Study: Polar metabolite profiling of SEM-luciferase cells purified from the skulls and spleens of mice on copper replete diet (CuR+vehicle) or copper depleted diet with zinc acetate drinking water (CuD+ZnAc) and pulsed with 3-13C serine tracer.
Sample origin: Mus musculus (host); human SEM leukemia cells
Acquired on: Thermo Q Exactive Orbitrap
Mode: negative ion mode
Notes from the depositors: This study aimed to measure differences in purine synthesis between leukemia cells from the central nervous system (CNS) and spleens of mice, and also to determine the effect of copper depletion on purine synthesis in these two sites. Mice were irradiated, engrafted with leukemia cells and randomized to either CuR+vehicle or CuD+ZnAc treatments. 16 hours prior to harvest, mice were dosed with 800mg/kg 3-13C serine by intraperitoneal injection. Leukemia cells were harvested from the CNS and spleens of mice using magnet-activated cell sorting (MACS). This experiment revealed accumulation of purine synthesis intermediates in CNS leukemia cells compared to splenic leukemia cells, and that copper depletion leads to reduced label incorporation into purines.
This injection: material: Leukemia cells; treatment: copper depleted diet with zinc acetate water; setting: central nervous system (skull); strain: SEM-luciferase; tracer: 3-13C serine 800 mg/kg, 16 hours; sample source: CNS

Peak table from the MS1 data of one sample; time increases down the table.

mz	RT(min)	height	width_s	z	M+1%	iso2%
187.042	4.97	1.6e6	14	-	-	-
138.990	4.97	1.2e6	18	-	-	-
154.058	4.99	2.0e6	19	-	-	-
258.091	4.99	1.5e6	21	-	-	-
88.107	4.99	8.8e5	49	-	-	-
204.086	5.01	1.7e6	19	-	-	-
343.968	5.01	1.5e6	39	-	-	-
394.909	5.01	1.4e6	8	-	-	-
123.009	5.01	1.3e6	9	-	-	-
735.177	5.01	1.1e6	55	-	-	-
289.038	5.01	7.9e5	10	-	-	-
257.869	5.03	1.5e6	28	-	-	-
394.752	5.03	1.5e6	13	-	-	-
173.009	5.03	1.4e6	25	-	-	-
214.996	5.05	7.6e5	5	-	-	-
75.009	5.05	7.0e5	10	-	-	-
154.996	5.07	1.2e6	22	-	-	-
98.991	5.07	7.7e5	22	-	-	-
83.025	5.07	6.4e5	21	-	-	-
418.943	5.08	8.0e5	47	-	-	-
199.992	5.08	7.4e5	14	-	-	-
214.010	5.08	6.6e5	13	-	-	-
791.019	5.10	1.6e6	56	-	-	-
234.035	5.10	8.5e5	10	-	-	-
178.988	5.10	7.2e5	18	-	-	-
394.917	5.12	1.5e6	35	-	-	-
243.991	5.12	6.7e5	9	-	-	-
221.082	5.12	4.8e5	7	-	-	-
312.173	5.14	1.2e6	26	-	-	-
722.164	5.14	8.3e5	23	-	-	-
594.980	5.16	1.9e6	42	-	-	-
338.959	5.16	1.2e6	25	-	-	-
262.989	5.16	1.0e6	9	-	-	-
85.004	5.16	9.5e5	18	-	-	-
218.104	5.16	8.6e5	24	-	-	-
340.205	5.16	7.6e5	10	-	-	-
693.129	5.16	7.2e5	17	-	-	-
84.975	5.16	5.6e5	16	-	-	-
149.048	5.16	4.4e5	8	-	-	-
708.149	5.18	9.8e5	22	-	-	-
